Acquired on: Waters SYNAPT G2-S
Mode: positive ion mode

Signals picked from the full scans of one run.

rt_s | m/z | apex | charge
7 | 391.285 | 2.4e2 | -
8 | 230.955 | 1.0e2 | -
9 | 186.924 | 1.4e2 | -
9 | 205.931 | 1.2e2 | -
9 | 172.975 | 1.0e2 | -
10 | 208.987 | 1.0e2 | -
10 | 172.995 | 9.8e1 | -
10 | 186.937 | 9.2e1 | -
12 | 177.958 | 1.5e2 | -
12 | 108.959 | 1.3e2 | -
13 | 158.970 | 1.7e2 | -
13 | 270.918 | 1.7e2 | -
13 | 203.053 | 1.0e2 | -
14 | 220.061 | 1.6e2 | -
14 | 298.873 | 1.0e2 | -
15 | 225.130 | 1.3e2 | -
15 | 232.921 | 1.2e2 | -
15 | 288.921 | 1.1e2 | -
15 | 196.002 | 1.0e2 | -
15 | 184.925 | 9.8e1 | -
16 | 112.052 | 1.1e2 | -
16 | 265.905 | 1.0e2 | -
17 | 272.880 | 1.3e2 | -
17 | 274.881 | 1.2e2 | -
17 | 318.865 | 1.0e2 | -
17 | 319.866 | 1.0e2 | -
18 | 166.943 | 1.2e2 | -
18 | 220.179 | 1.0e2 | -
18 | 167.021 | 1.0e2 | -
19 | 140.965 | 1.8e2 | -
19 | 218.929 | 1.4e2 | -
20 | 295.840 | 1.4e2 | -
20 | 212.919 | 1.3e2 | -
20 | 154.968 | 1.2e2 | -
20 | 107.951 | 9.3e1 | -
21 | 259.962 | 1.6e2 | -
21 | 242.886 | 1.3e2 | -
21 | 225.913 | 1.1e2 | -
21 | 227.938 | 1.0e2 | -
22 | 223.905 | 1.9e2 | -
22 | 240.887 | 1.5e2 | -
22 | 175.970 | 1.2e2 | -
22 | 258.150 | 1.1e2 | -
22 | 242.923 | 1.1e2 | -
23 | 262.862 | 1.3e2 | -
23 | 282.221 | 1.2e2 | -
23 | 238.894 | 1.0e2 | -
24 | 158.096 | 3.2e2 | -
24 | 212.016 | 1.5e2 | -
24 | 276.909 | 1.4e2 | -
24 | 295.195 | 1.0e2 | -
24 | 328.877 | 1.0e2 | -
24 | 228.895 | 9.4e1 | -
24 | 230.955 | 9.1e1 | -
25 | 309.204 | 1.7e2 | -
25 | 286.923 | 1.4e2 | -
25 | 256.899 | 1.0e2 | -
25 | 157.962 | 9.3e1 | -
26 | 237.939 | 1.6e2 | -
26 | 223.907 | 1.6e2 | -
26 | 177.956 | 1.5e2 | -
26 | 172.944 | 1.4e2 | -
26 | 239.960 | 1.2e2 | -
26 | 231.892 | 1.1e2 | -
27 | 106.992 | 1.6e2 | -
27 | 232.929 | 1.4e2 | -
27 | 275.887 | 1.3e2 | -
27 | 114.092 | 1.2e2 | -
27 | 148.018 | 1.1e2 | -
27 | 365.106 | 1.1e2 | -
29 | 155.155 | 1.5e2 | -
29 | 172.977 | 1.4e2 | -
29 | 225.133 | 1.1e2 | -
30 | 154.940 | 2.6e2 | -
30 | 168.956 | 1.7e2 | -
32 | 232.943 | 1.6e2 | -
32 | 124.957 | 1.3e2 | -
33 | 168.925 | 3.2e2 | -
33 | 186.936 | 1.6e2 | -
33 | 125.963 | 1.5e2 | -
33 | 270.885 | 1.5e2 | -
33 | 220.905 | 1.4e2 | -
34 | 159.969 | 2.6e3 | -
34 | 191.941 | 2.3e3 | -
34 | 219.936 | 8.9e2 | 1
34 | 154.990 | 4.0e2 | -
34 | 278.835 | 4.0e2 | -
34 | 160.965 | 3.3e2 | -
34 | 286.891 | 3.2e2 | -
34 | 284.893 | 3.0e2 | -
34 | 211.940 | 3.0e2 | -
34 | 247.943 | 2.9e2 | -
34 | 203.905 | 2.8e2 | -
34 | 294.848 | 2.7e2 | -
34 | 224.927 | 2.4e2 | -
34 | 263.867 | 2.4e2 | -
34 | 334.872 | 2.2e2 | -
34 | 189.945 | 2.2e2 | -
34 | 238.878 | 2.1e2 | -
34 | 208.913 | 2.1e2 | -
34 | 306.896 | 1.8e2 | -
34 | 277.902 | 1.7e2 | -
34 | 156.890 | 1.6e2 | -
34 | 132.971 | 1.6e2 | -
34 | 274.880 | 1.4e2 | -
34 | 170.914 | 1.3e2 | -
34 | 267.900 | 1.3e2 | -
34 | 145.955 | 1.2e2 | -
34 | 291.863 | 1.2e2 | -
34 | 285.851 | 1.0e2 | -
34 | 173.930 | 9.8e1 | -
35 | 116.972 | 2.6e3 | -
35 | 230.890 | 2.4e3 | -
35 | 264.873 | 2.0e3 | -
35 | 287.889 | 1.5e3 | -
35 | 244.867 | 1.5e3 | -
35 | 318.793 | 1.3e3 | -
35 | 141.983 | 1.3e3 | -
35 | 259.893 | 1.3e3 | -
35 | 258.886 | 1.1e3 | -
35 | 118.968 | 1.1e3 | -
35 | 213.889 | 1.0e3 | 1
35 | 100.957 | 9.8e2 | -
35 | 111.969 | 9.7e2 | -
35 | 245.865 | 8.6e2 | -
35 | 254.857 | 8.6e2 | -
35 | 172.862 | 8.4e2 | -
35 | 231.898 | 8.2e2 | -
35 | 236.878 | 8.1e2 | -
35 | 220.869 | 6.3e2 | -
35 | 256.853 | 6.0e2 | -
35 | 127.979 | 5.7e2 | -
35 | 248.900 | 5.6e2 | -
35 | 202.873 | 5.5e2 | -
35 | 139.964 | 5.4e2 | -
35 | 216.872 | 5.3e2 | -
35 | 276.895 | 4.9e2 | -
35 | 295.883 | 4.6e2 | -
35 | 260.890 | 4.6e2 | -
35 | 112.956 | 4.6e2 | -
35 | 140.962 | 4.6e2 | -
35 | 149.953 | 4.4e2 | -
35 | 190.872 | 4.4e2 | -
35 | 145.989 | 4.1e2 | -
35 | 261.893 | 4.0e2 | -
35 | 302.820 | 4.0e2 | -
35 | 206.917 | 3.9e2 | -
35 | 114.957 | 3.9e2 | -
35 | 203.903 | 3.7e2 | -
35 | 352.193 | 3.6e2 | -
35 | 202.895 | 3.6e2 | -
35 | 337.872 | 3.5e2 | -
35 | 129.979 | 3.4e2 | -
35 | 280.872 | 3.4e2 | -
35 | 282.882 | 3.4e2 | -
35 | 217.860 | 3.4e2 | -
35 | 201.865 | 3.3e2 | -
35 | 112.967 | 3.2e2 | -
35 | 151.950 | 3.1e2 | -
35 | 117.960 | 3.0e2 | -
35 | 140.995 | 2.9e2 | -
35 | 148.962 | 2.8e2 | -
35 | 185.893 | 2.8e2 | -
35 | 126.968 | 2.8e2 | -
35 | 295.839 | 2.7e2 | -
35 | 174.900 | 2.6e2 | -
35 | 314.854 | 2.5e2 | -
35 | 182.986 | 2.5e2 | -
35 | 256.893 | 2.4e2 | -
35 | 313.850 | 2.3e2 | -
35 | 234.883 | 2.3e2 | -
35 | 262.861 | 2.2e2 | -
35 | 257.898 | 2.2e2 | -
35 | 130.951 | 2.1e2 | -
35 | 235.870 | 2.1e2 | -
35 | 290.887 | 2.0e2 | -
35 | 186.900 | 2.0e2 | -
35 | 161.969 | 2.0e2 | -
35 | 285.893 | 2.0e2 | -
35 | 336.865 | 2.0e2 | -
35 | 125.972 | 2.0e2 | -
35 | 277.862 | 2.0e2 | -
35 | 238.885 | 2.0e2 | -
35 | 157.974 | 2.0e2 | -
35 | 143.981 | 1.9e2 | -
35 | 153.949 | 1.8e2 | -
35 | 242.885 | 1.8e2 | -
35 | 285.873 | 1.7e2 | -
35 | 107.951 | 1.7e2 | -
35 | 274.864 | 1.6e2 | -
35 | 234.913 | 1.6e2 | -
35 | 254.889 | 1.6e2 | -
35 | 334.835 | 1.6e2 | -
35 | 118.944 | 1.4e2 | -
35 | 249.941 | 1.3e2 | -
35 | 320.831 | 1.2e2 | -
35 | 179.881 | 1.2e2 | -
35 | 300.898 | 1.2e2 | -
35 | 102.948 | 1.2e2 | -
35 | 144.982 | 1.2e2 | -
35 | 279.860 | 1.1e2 | -
35 | 290.074 | 9.9e1 | -
36 | 105.963 | 5.1e2 | -
36 | 155.975 | 4.6e2 | -
36 | 297.877 | 2.6e2 | -
36 | 311.852 | 1.7e2 | -
36 | 297.838 | 1.6e2 | -
36 | 159.946 | 1.6e2 | -
36 | 275.885 | 1.6e2 | -
36 | 108.959 | 1.5e2 | -
36 | 414.268 | 1.5e2 | -
36 | 153.959 | 1.5e2 | -
36 | 290.861 | 9.3e1 | -
36 | 126.956 | 9.2e1 | -
38 | 158.963 | 3.6e2 | -
38 | 240.883 | 2.6e2 | -
38 | 138.970 | 1.8e2 | -
38 | 183.964 | 1.3e2 | -
38 | 141.071 | 1.1e2 | -
38 | 189.936 | 1.0e2 | -
39 | 226.952 | 6.5e2 | -
39 | 304.896 | 2.5e2 | -
39 | 298.880 | 2.4e2 | -
39 | 220.935 | 2.3e2 | -
39 | 309.203 | 1.9e2 | -
39 | 216.099 | 1.2e2 | -
40 | 164.128 | 5.4e2 | -
41 | 272.877 | 1.9e2 | -
41 | 365.103 | 1.7e2 | -
41 | 300.873 | 1.7e2 | -
41 | 235.169 | 1.3e2 | -
41 | 285.278 | 1.2e2 | -
41 | 240.891 | 1.0e2 | -
42 | 237.908 | 1.2e2 | -
42 | 148.019 | 1.1e2 | -
43 | 247.893 | 1.5e2 | -
43 | 189.961 | 1.2e2 | -
43 | 174.933 | 1.2e2 | -
43 | 293.109 | 1.1e2 | -
43 | 212.016 | 9.6e1 | -
44 | 160.917 | 1.5e2 | -
44 | 212.964 | 1.4e2 | -
44 | 100.076 | 1.3e2 | -
44 | 175.130 | 1.2e2 | -
44 | 232.928 | 1.2e2 | -
44 | 318.054 | 9.5e1 | -
45 | 222.959 | 1.6e2 | -
45 | 284.896 | 1.1e2 | -
47 | 175.969 | 2.0e2 | -
47 | 216.940 | 1.5e2 | -
47 | 218.938 | 1.1e2 | -
47 | 295.892 | 1.1e2 | -
47 | 203.053 | 1.1e2 | -
47 | 156.077 | 1.1e2 | -
47 | 393.220 | 1.1e2 | -
48 | 125.986 | 1.9e2 | -
48 | 295.194 | 1.5e2 | -
48 | 191.143 | 1.3e2 | -
48 | 142.958 | 1.3e2 | -
48 | 208.986 | 1.2e2 | -
48 | 210.905 | 1.2e2 | -
48 | 279.865 | 1.2e2 | -
49 | 133.927 | 1.3e3 | -
49 | 149.940 | 1.1e3 | -
49 | 151.938 | 5.2e2 | -
49 | 172.956 | 3.9e2 | -
49 | 236.833 | 2.7e2 | -
49 | 220.862 | 2.3e2 | -
49 | 162.937 | 2.3e2 | -
49 | 174.954 | 1.7e2 | -
49 | 144.997 | 1.4e2 | -
49 | 293.853 | 1.3e2 | -
49 | 196.003 | 1.3e2 | -
49 | 124.957 | 9.5e1 | -
49 | 190.995 | 9.2e1 | -
49 | 259.871 | 9.0e1 | -
50 | 180.948 | 2.0e2 | -
50 | 198.986 | 1.6e2 | -
50 | 212.919 | 1.3e2 | -
50 | 224.881 | 1.2e2 | -
50 | 197.988 | 1.2e2 | -
50 | 275.846 | 1.2e2 | -
50 | 186.923 | 1.2e2 | -
50 | 272.930 | 1.1e2 | -
50 | 143.039 | 1.1e2 | -
50 | 299.874 | 1.0e2 | -
50 | 171.978 | 9.6e1 | -
51 | 286.921 | 1.4e2 | -
51 | 181.932 | 1.0e2 | -
51 | 307.861 | 1.0e2 | -
51 | 232.910 | 9.2e1 | -
52 | 168.955 | 1.6e2 | -
52 | 158.976 | 1.5e2 | -
52 | 216.941 | 1.5e2 | -
52 | 276.896 | 1.2e2 | -
52 | 119.087 | 9.3e1 | -
53 | 244.936 | 1.5e2 | -
53 | 245.078 | 1.5e2 | -
53 | 300.872 | 1.3e2 | -
53 | 148.018 | 1.3e2 | -
53 | 279.861 | 1.1e2 | -
53 | 194.938 | 1.1e2 | -
54 | 276.907 | 1.5e2 | -
54 | 195.957 | 1.2e2 | -
54 | 318.053 | 1.1e2 | -
54 | 199.943 | 1.1e2 | -
54 | 201.866 | 9.5e1 | -
54 | 261.894 | 9.1e1 | -
56 | 142.965 | 1.7e2 | -
56 | 217.956 | 1.6e2 | -
56 | 242.882 | 1.5e2 | -
56 | 256.898 | 1.5e2 | -
56 | 153.958 | 1.1e2 | -
56 | 286.892 | 9.7e1 | -
57 | 144.997 | 2.4e2 | -
57 | 270.917 | 1.7e2 | -
57 | 288.922 | 1.2e2 | -
58 | 391.281 | 1.5e2 | -
58 | 248.968 | 1.4e2 | -
58 | 262.861 | 1.4e2 | -
58 | 225.133 | 1.3e2 | -
58 | 247.865 | 1.2e2 | -
59 | 268.911 | 2.2e2 | -
59 | 297.876 | 1.3e2 | -
59 | 167.019 | 1.3e2 | -
59 | 258.150 | 1.3e2 | -
59 | 282.222 | 1.2e2 | -
59 | 380.224 | 1.0e2 | -
60 | 186.966 | 1.8e2 | -
60 | 230.957 | 1.4e2 | -
60 | 203.940 | 1.2e2 | -
60 | 112.052 | 1.1e2 | -
60 | 132.004 | 1.1e2 | -
60 | 154.968 | 9.8e1 | -
61 | 316.869 | 1.2e2 | -
61 | 210.902 | 9.8e1 | -
62 | 142.965 | 1.7e2 | -
62 | 276.904 | 1.4e2 | -
63 | 296.906 | 1.9e2 | -
63 | 181.933 | 1.3e2 | -
63 | 157.973 | 9.3e1 | -
64 | 279.865 | 2.0e2 | -
64 | 191.918 | 1.8e2 | -
64 | 126.971 | 1.2e2 | -
64 | 365.106 | 1.2e2 | -
64 | 286.889 | 1.0e2 | -
65 | 220.907 | 1.1e2 | -
65 | 185.893 | 1.0e2 | -
65 | 232.925 | 1.0e2 | -
65 | 183.933 | 9.2e1 | -
66 | 267.951 | 1.6e2 | -
66 | 153.003 | 1.5e2 | -
66 | 206.927 | 1.1e2 | -
66 | 208.959 | 1.0e2 | -
66 | 121.065 | 9.4e1 | -
67 | 158.970 | 2.5e2 | -
67 | 229.142 | 2.3e2 | -
67 | 250.955 | 1.2e2 | -
67 | 128.020 | 1.1e2 | -
67 | 270.884 | 1.0e2 | -
67 | 168.014 | 1.0e2 | -
67 | 336.865 | 1.0e2 | -
68 | 287.892 | 9.7e1 | -
69 | 309.937 | 2.3e2 | -
69 | 234.933 | 2.2e2 | -
69 | 209.928 | 1.9e2 | -
69 | 198.985 | 1.6e2 | -
69 | 184.956 | 1.1e2 | -
69 | 285.278 | 1.0e2 | -
69 | 313.853 | 1.0e2 | -
70 | 219.897 | 1.9e2 | -
70 | 195.121 | 1.5e2 | -
70 | 334.876 | 1.2e2 | -
70 | 230.958 | 1.1e2 | -
70 | 210.949 | 9.4e1 | -
71 | 275.891 | 1.6e2 | -
71 | 272.930 | 1.2e2 | -
71 | 232.944 | 1.2e2 | -
71 | 234.907 | 1.1e2 | -
71 | 171.977 | 1.1e2 | -
71 | 139.052 | 1.0e2 | -
71 | 111.011 | 9.3e1 | -
71 | 173.931 | 9.1e1 | -
73 | 231.897 | 1.9e2 | -
73 | 172.975 | 1.4e2 | -
73 | 107.951 | 1.2e2 | -
73 | 197.987 | 1.0e2 | -
73 | 379.831 | 1.0e2 | -
73 | 218.929 | 1.0e2 | -
73 | 318.825 | 1.0e2 | -
73 | 124.956 | 1.0e2 | -
74 | 280.872 | 2.8e2 | -
74 | 208.955 | 1.4e2 | -
74 | 172.990 | 1.2e2 | -
74 | 112.970 | 1.1e2 | -
75 | 234.950 | 2.1e2 | -
75 | 297.874 | 1.5e2 | -
76 | 174.933 | 1.5e2 | -
76 | 160.965 | 1.4e2 | -
76 | 210.951 | 1.3e2 | -
